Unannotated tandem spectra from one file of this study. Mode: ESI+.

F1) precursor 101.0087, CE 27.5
dominant (>50%): m/z 101.0088
minor (<15%): m/z 56.0504	59.0499	70.0787	70.0826	74.0605	77.0282	82.9985	83.0155	87.8925

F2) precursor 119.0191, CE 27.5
dominant (>50%): m/z 119.0190
intermediate (15-50%): m/z 70.0698	91.0550	101.0085
minor (<15%): m/z 101.0242

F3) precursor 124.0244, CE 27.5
dominant (>50%): m/z 119.0191
intermediate (15-50%): m/z 101.0087	110.0478
minor (<15%): m/z 120.0199

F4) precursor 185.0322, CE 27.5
dominant (>50%): m/z 52.2151	70.3066	70.3102	92.8161
intermediate (15-50%): m/z 61.8467	73.1764	119.0190	128.3964	145.7104	149.7833

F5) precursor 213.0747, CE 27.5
dominant (>50%): m/z 196.0485	213.0752
minor (<15%): m/z 184.2025	194.0925	195.0647

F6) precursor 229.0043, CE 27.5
dominant (>50%): m/z 177.0094
intermediate (15-50%): m/z 203.0249	219.0200
minor (<15%): m/z 119.0191	121.0166	134.9988	158.9987	178.0104	181.0040	204.0262	223.0148	229.0040

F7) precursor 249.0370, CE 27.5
dominant (>50%): m/z 94.9302	249.0374
intermediate (15-50%): m/z 101.0090	119.0194	189.0243
minor (<15%): m/z 51.0709	85.0440	98.9758	104.1075	122.0787	145.0341	206.8868

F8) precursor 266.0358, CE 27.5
dominant (>50%): m/z 261.0304
intermediate (15-50%): m/z 177.0093	219.0200
minor (<15%): m/z 101.0088	119.0191	144.0477	243.0193	262.0317

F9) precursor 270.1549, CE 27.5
dominant (>50%): m/z 70.0961	70.0999	73.0657	85.0292	247.0152	265.0280
intermediate (15-50%): m/z 53.9108	97.0292	98.9759	107.0227	135.0463	136.0614	138.0543	140.0146	145.0501	147.0444	177.0090

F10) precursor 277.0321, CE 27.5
dominant (>50%): m/z 101.0089	161.0296
intermediate (15-50%): m/z 113.0091	119.0191	131.0189	143.0193	155.0188	157.0348	173.0300	185.0299	245.0517	277.0333
minor (<15%): m/z 81.0336	82.9983	98.9761	145.0340	175.0436	203.0402	231.0302

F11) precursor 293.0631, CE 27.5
dominant (>50%): m/z 293.0632
intermediate (15-50%): m/z 118.0867
minor (<15%): m/z 80.0440	115.1272	119.0897	134.1682	143.0190	161.0298	175.1200	210.9720

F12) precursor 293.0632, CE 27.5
dominant (>50%): m/z 118.0865	293.0632
intermediate (15-50%): m/z 143.0192	161.0296
minor (<15%): m/z 70.0660	98.9756	101.0086	119.0192	119.0899	131.0184	138.0546	145.0341	163.0459	173.0296	175.1196	195.9936	203.0402	205.0554	217.0561	241.1407	261.0487	283.3466

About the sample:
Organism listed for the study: Callistemon rigidus
MS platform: Q Exactive
Project: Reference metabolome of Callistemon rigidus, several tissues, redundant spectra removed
